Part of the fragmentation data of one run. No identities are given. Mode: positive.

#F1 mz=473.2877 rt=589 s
m/z 121.101/999 | 109.101/984 | 107.085/962 | 95.085/927 | 145.100/927 | 119.085/838 | 133.100/827 | 123.116/787 | 161.096/711 | 175.111/675 | 455.277/673 | 123.080/651 | 163.111/624 | 207.101/620.

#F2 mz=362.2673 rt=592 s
m/z 345.241/999 | 327.227/230 | 177.127/176 | 127.111/174 | 111.080/156 | 159.116/138 | 173.132/136 | 149.096/128 | 199.147/105 | 191.142/91 | 145.100/86 | 119.085/85 | 303.230/82 | 215.142/78.

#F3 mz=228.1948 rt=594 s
m/z 95.085/999 | 175.147/725 | 109.101/644 | 81.070/412 | 83.085/358 | 193.158/298 | 97.101/262 | 133.100/228 | 119.085/188 | 228.195/135 | 147.116/130 | 93.069/120 | 151.147/114 | 111.080/100.

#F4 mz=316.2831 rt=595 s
m/z 88.075/999 | 255.231/491 | 316.283/351 | 106.086/269.

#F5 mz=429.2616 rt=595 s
m/z 345.205/999 | 223.095/326 | 205.085/179 | 151.038/145 | 429.264/107 | 273.147/104 | 107.085/79 | 135.116/77 | 327.194/76 | 123.116/72 | 95.085/56 | 109.101/51 | 411.252/50 | 133.100/47.

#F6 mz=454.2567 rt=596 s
m/z 454.259/999 | 301.178/304 | 108.080/220 | 175.147/219 | 138.054/218 | 119.085/201 | 173.132/193 | 283.169/180 | 161.132/162 | 159.117/152 | 95.085/149 | 107.085/141 | 244.190/139 | 436.247/138.

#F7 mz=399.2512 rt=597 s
m/z 105.033/999 | 111.116/456 | 381.241/375 | 309.183/352 | 241.121/344 | 271.131/318 | 253.121/251 | 363.231/204 | 95.085/155 | 151.075/152 | 367.190/149 | 189.127/130 | 339.195/126 | 121.101/119.

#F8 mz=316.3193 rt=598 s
m/z 316.319/999 | 106.086/243 | 88.075/159 | 255.230/25 | 85.101/21 | 298.308/11.

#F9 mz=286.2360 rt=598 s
m/z 254.210/999 | 208.206/114 | 191.178/105 | 95.085/102 | 135.116/89 | 109.101/87 | 121.101/68 | 81.070/65 | 209.188/62 | 236.200/55 | 152.143/47 | 107.085/45.

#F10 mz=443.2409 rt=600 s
m/z 105.033/999 | 121.101/549 | 119.085/509 | 133.101/474 | 135.116/472 | 95.085/457 | 81.070/446 | 109.101/390 | 137.095/385 | 107.085/375 | 145.101/351 | 425.228/348 | 149.096/347 | 187.111/323.

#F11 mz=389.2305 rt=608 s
m/z 137.132/999 | 389.231/879 | 95.085/371 | 81.070/344 | 123.116/226 | 109.101/187 | 357.203/180 | 371.216/169 | 253.106/162 | 135.080/150 | 171.116/149 | 339.193/138 | 135.116/138 | 145.101/133.

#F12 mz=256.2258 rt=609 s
m/z 95.085/999 | 203.179/786 | 81.070/657 | 97.101/591 | 109.101/539 | 83.085/519 | 221.190/504 | 121.101/428 | 111.116/315 | 147.116/306 | 256.226/261 | 123.116/251 | 133.100/242 | 139.111/215.

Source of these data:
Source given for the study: environmental samples
Acquired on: Q Exactive
Sample: method: C18 reverse phase, positive mode, Q Exactive; setting: Amazon rain-forest soil; material: soil dissolved organic matter; extract: solid phase extraction (PPL), methanol
Study: Soil DOM
Tags: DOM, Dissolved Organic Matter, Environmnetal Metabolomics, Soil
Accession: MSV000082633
